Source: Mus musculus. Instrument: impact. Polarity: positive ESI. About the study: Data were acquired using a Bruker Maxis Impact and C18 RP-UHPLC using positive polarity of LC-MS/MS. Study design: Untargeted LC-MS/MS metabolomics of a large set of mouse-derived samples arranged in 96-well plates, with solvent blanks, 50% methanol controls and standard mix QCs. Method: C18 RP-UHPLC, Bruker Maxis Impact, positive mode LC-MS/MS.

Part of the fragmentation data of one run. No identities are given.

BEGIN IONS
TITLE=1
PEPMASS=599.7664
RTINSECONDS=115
129.1019 5
136.0757 100
175.0720 15
203.0658 9
223.1066 5
234.1442 9
302.1015 6
344.1971 6
345.1743 6
348.1223 8
362.2039 9
366.1280 14
373.1322 7
401.1605 5
END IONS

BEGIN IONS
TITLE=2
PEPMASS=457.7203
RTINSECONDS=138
70.0667 12
141.0687 12
169.0618 9
172.0718 10
183.1459 8
186.0859 16
187.1058 7
203.0993 7
212.0668 9
229.1549 100
230.1596 12
243.1102 14
269.0901 13
286.1161 14
295.1022 14
296.1016 8
312.1318 8
340.1253 8
366.1035 13
392.1134 7
437.1467 8
454.1658 10
END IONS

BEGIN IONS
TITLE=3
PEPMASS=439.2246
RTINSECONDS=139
70.0670 24
72.0826 21
110.0717 100
143.1177 44
156.0773 10
162.1029 15
199.1071 32
215.1387 75
221.1031 26
227.1018 37
233.1083 9
235.1198 11
239.1149 12
249.0976 11
267.1078 32
334.1885 9
354.1716 32
354.6707 13
356.1442 33
378.1422 22
396.1514 25
424.1461 18
END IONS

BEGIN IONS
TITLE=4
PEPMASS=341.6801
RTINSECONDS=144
86.0975 20
102.0558 5
110.0718 100
111.0740 6
141.0651 4
159.0764 6
176.0821 4
207.0874 6
221.1023 8
249.0978 6
252.1090 7
253.0924 8
267.1064 6
288.1067 5
306.1186 11
324.1287 13
END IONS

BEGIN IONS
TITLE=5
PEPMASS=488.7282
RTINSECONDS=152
120.0810 100
121.0842 9
129.0663 6
173.0556 5
175.1186 11
177.1014 13
191.1177 6
205.0967 6
244.0901 4
255.1452 31
256.1479 4
272.1707 9
276.1329 8
288.0817 9
343.2094 23
344.2118 4
359.1188 5
458.2375 13
END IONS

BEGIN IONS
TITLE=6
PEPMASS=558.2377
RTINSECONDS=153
70.0681 6
104.0514 4
110.0719 26
154.0484 4
187.1080 100
188.1082 7
189.0870 15
217.0825 26
249.1011 6
253.0924 12
267.1100 8
316.1533 7
336.1308 8
354.1427 10
364.1211 6
382.1319 10
465.1719 4
481.2086 5
554.2553 10
END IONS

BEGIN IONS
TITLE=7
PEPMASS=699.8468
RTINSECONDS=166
110.0713 7
120.0819 5
129.1021 19
161.0927 5
189.0854 5
229.1539 100
230.1549 13
252.1099 5
357.2497 7
389.1627 4
427.1529 5
612.2772 4
640.2747 4
668.3352 5
699.8425 47
END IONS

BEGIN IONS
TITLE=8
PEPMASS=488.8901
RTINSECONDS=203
86.0974 9
101.0726 8
110.0716 100
120.0813 41
121.0824 7
136.0756 81
166.0596 15
174.0902 7
192.1012 14
195.0865 10
207.1256 16
225.0991 10
229.1538 8
235.1172 37
237.1223 47
257.1388 11
285.1371 14
371.1657 10
382.1547 10
382.1853 9
400.1613 12
478.7161 12
END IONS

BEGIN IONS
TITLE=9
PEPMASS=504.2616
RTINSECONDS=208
70.0673 12
86.0974 20
110.0715 25
122.0710 9
127.0864 7
132.1019 26
136.0757 21
155.0814 28
167.0924 39
178.0605 31
195.0876 100
196.0909 10
203.1392 8
223.1554 6
226.1179 14
229.1543 36
263.1495 6
308.1724 22
344.1478 7
357.2130 13
423.1976 16
481.2049 9
END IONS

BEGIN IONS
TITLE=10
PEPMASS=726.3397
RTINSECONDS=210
84.0832 10
120.0819 6
129.1017 100
136.0744 8
147.1119 6
159.0924 16
213.0891 11
226.1187 21
227.0645 6
240.1359 15
243.1341 7
244.1285 18
258.1446 5
277.1553 6
294.1787 23
344.1292 10
358.1526 6
373.1718 7
415.1670 14
423.2279 10
544.2062 21
726.3375 46
END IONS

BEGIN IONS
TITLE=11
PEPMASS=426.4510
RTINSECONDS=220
70.0662 7
84.0821 5
86.0962 12
110.0715 31
119.0491 5
120.0835 8
129.1041 8
136.0742 25
157.1349 17
159.0902 12
180.1014 100
181.1041 14
185.1271 5
197.1014 5
201.1240 5
225.0975 13
227.1006 5
229.1539 7
244.1315 6
324.1459 7
337.1281 5
357.2159 5
END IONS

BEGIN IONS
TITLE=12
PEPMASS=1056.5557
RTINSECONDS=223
284.1238 27
369.2122 10
397.2076 42
398.2108 8
468.2818 5
496.2772 26
497.2373 8
497.2795 6
610.3201 20
611.3214 7
625.3179 21
626.3221 7
709.3876 21
710.3914 9
712.3510 6
838.4291 15
839.4319 6
843.4452 100
844.4490 44
845.4509 13
925.4629 8
1056.5570 100
END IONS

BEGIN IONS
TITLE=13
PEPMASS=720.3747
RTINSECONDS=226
86.0987 11
136.0755 73
137.0786 9
213.0868 14
215.1381 13
244.0899 10
249.1596 100
250.1634 12
277.1540 42
278.1559 8
310.1724 7
341.1443 21
357.1745 7
378.2028 13
531.7772 20
532.2820 18
538.2862 7
582.2977 17
582.8026 13
609.3245 7
640.2930 9
720.3754 8
END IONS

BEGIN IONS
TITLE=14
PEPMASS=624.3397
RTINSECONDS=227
477.9895 4
540.0056 11
622.0287 100
END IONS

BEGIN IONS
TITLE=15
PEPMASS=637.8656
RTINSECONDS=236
120.0796 24
201.1240 7
227.1741 8
229.1564 10
326.2449 7
337.2511 13
484.2512 9
502.2611 7
518.2275 7
520.2761 10
522.2456 17
524.2449 12
536.2346 97
537.2386 100
538.2365 40
539.2328 10
540.2302 13
542.2526 73
543.2573 14
554.2495 8
555.2492 11
556.2513 8
END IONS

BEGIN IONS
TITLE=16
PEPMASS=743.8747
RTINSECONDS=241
120.0798 6
173.1285 6
201.1236 4
229.1545 100
230.1575 15
294.1804 10
522.3282 12
523.3307 4
END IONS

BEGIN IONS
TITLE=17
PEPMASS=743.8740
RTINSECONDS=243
120.0812 6
173.1292 10
201.1248 5
229.1543 100
230.1573 12
266.1874 7
294.1814 10
348.1890 6
522.3281 14
554.2486 9
555.2445 5
556.2364 5
572.2448 6
722.3468 4
END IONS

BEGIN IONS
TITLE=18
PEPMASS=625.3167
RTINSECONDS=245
477.9887 5
540.0049 12
558.0160 4
622.0289 100
623.0318 25
END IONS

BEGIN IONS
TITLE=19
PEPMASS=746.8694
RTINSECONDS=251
86.0977 7
203.1027 100
204.1054 11
316.1855 5
722.3159 5
END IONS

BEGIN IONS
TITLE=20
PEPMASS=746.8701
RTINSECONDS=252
86.0969 9
203.1024 100
204.1048 10
316.1804 4
478.1947 4
722.3098 5
END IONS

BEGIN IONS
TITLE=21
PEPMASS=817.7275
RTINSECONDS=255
110.0717 13
130.0642 11
136.0756 28
159.0923 44
173.1286 100
174.1322 14
201.1232 54
237.1231 30
251.1023 21
265.1196 15
279.0973 10
288.1355 14
316.1501 100
317.1524 14
322.1551 9
350.1503 9
445.2520 9
451.2155 21
479.2146 16
665.2947 10
761.3851 14
761.8879 10
END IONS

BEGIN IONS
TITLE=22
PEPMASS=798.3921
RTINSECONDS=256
70.0664 4
86.0983 6
130.0662 8
136.0754 25
155.0815 4
159.0900 6
173.0916 100
173.1272 18
174.0948 15
201.1232 23
269.1237 11
314.2078 5
336.1543 14
382.2095 9
479.2176 4
497.2346 15
END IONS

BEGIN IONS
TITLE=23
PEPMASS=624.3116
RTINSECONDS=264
477.9899 4
540.0057 11
558.0172 4
622.0290 100
END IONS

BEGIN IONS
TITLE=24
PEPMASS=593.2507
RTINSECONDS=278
86.0950 6
107.0505 7
159.0911 13
166.0861 100
179.0327 12
180.1022 7
291.1699 16
295.2091 6
303.1685 9
304.1158 6
319.2419 6
343.1652 15
344.1065 14
422.1674 7
450.1546 49
451.1593 13
465.2219 17
466.1534 16
466.2294 21
467.2410 12
468.1671 68
469.1678 20
END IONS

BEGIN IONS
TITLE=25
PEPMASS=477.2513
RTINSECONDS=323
413.2409 10
414.2388 4
431.2479 38
432.2482 12
449.2563 100
450.2659 29
451.2630 5
467.2689 4
END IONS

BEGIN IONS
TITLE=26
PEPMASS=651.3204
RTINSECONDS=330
231.0889 4
345.1376 15
363.1487 100
364.1511 20
381.1586 40
382.1640 8
651.3209 16
END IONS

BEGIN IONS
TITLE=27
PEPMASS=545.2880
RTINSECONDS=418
88.0396 7
120.9664 10
155.0117 6
189.9874 8
195.0008 15
207.9979 27
210.9657 6
228.9798 8
308.9454 8
326.9544 5
341.3044 100
342.3065 12
364.9815 4
443.2527 20
459.2156 8
461.2651 96
462.2668 11
477.2280 42
478.2339 10
495.2399 25
496.2395 9
534.2516 15
END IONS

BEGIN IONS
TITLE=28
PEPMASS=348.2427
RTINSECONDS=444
112.0289 10
131.0011 19
135.1160 4
149.0119 28
167.0218 14
193.1171 5
223.0482 12
230.1352 5
237.2220 4
293.1780 17
311.1896 100
312.1913 13
315.1850 4
329.2002 71
330.2052 12
END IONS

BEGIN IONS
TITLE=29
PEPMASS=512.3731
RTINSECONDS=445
112.0293 12
121.0341 5
131.0018 10
135.1158 7
149.0120 14
167.0231 7
193.1155 9
223.0487 22
230.1348 55
237.2185 5
239.1407 6
293.1791 13
311.1901 70
311.2575 9
312.1935 14
329.1997 52
330.2054 10
348.2423 100
348.7441 38
349.2432 11
367.2171 9
385.2278 10
END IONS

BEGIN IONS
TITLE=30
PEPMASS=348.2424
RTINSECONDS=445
112.0288 17
131.0018 23
149.0117 32
167.0226 15
223.0490 15
230.1371 7
293.1799 20
294.1831 5
311.1895 100
312.1932 20
329.1998 72
330.2043 14
331.2067 5
END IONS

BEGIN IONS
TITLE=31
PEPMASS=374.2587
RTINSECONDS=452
81.0723 5
95.0863 6
112.0293 17
121.0325 4
131.0023 32
149.0117 44
167.0227 18
197.1201 7
223.0495 9
263.2379 8
319.1952 16
320.1967 4
337.2043 100
338.2081 16
355.2162 15
END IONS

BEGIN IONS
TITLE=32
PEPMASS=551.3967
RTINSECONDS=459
131.0017 13
149.0118 19
167.0225 10
197.1195 32
206.1244 30
243.1433 15
263.2368 10
319.1957 14
337.2055 72
337.2737 7
338.2087 16
355.2162 11
374.2582 100
374.7604 48
375.2623 12
393.2313 8
END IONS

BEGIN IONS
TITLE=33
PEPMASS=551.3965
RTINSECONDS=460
131.0024 15
149.0114 28
167.0217 14
197.1199 38
206.1245 39
243.1429 15
263.2363 13
319.1950 16
337.2064 82
337.2755 6
338.2079 13
355.2177 14
374.2585 100
374.7599 52
375.2614 12
393.2321 7
END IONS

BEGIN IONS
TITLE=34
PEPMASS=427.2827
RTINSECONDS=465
151.0751 100
311.2936 28
325.2053 9
337.2050 13
343.2195 8
425.2849 5
END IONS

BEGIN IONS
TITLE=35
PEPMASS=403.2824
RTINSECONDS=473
120.0798 6
131.0017 3
166.0851 4
240.2623 5
293.1786 5
298.2584 12
311.1910 13
313.2209 4
329.1941 6
403.2815 100
END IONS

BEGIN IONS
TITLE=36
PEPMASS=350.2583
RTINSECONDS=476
93.0225 5
95.0858 5
112.0277 15
131.0008 30
149.0111 35
167.0225 21
223.0483 31
295.1958 15
313.2049 37
313.2695 8
314.2080 7
331.2169 100
332.2198 20
333.2180 6
END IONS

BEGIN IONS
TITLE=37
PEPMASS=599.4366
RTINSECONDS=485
319.1942 19
320.1951 5
337.2047 100
338.2097 20
339.2081 5
355.2180 12
END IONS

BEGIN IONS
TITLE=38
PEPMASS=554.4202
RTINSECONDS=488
112.0294 12
121.0341 4
149.0129 14
167.0226 4
207.1313 14
223.0474 14
244.1510 42
265.2539 6
321.2059 10
339.2200 52
339.2890 6
340.2247 14
357.2327 31
358.2344 6
376.2742 100
376.7759 61
377.2761 17
377.7789 5
395.2473 8
413.2612 8
END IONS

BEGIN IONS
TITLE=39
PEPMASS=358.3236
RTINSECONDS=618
161.0977 4
203.1401 8
205.1587 4
217.1601 5
219.1743 100
220.1763 15
273.2190 17
343.3003 11
344.3029 6
END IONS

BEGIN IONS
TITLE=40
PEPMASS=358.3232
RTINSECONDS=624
161.0956 5
203.1433 16
205.1595 5
217.1570 5
219.1738 100
220.1772 18
273.2210 10
343.2989 10
END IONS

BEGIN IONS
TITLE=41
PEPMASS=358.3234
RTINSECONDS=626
115.9670 7
203.1456 15
205.1563 5
217.1610 7
219.1737 100
220.1798 6
273.2209 6
343.2975 17
344.3028 8
358.3210 5
END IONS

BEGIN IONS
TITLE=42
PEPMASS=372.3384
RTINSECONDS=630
148.1205 5
177.1283 13
217.1575 24
233.1905 100
234.1902 12
END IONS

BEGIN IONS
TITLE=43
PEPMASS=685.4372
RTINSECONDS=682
685.4366 100
END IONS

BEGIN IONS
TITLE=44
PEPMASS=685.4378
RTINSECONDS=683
685.4368 100
END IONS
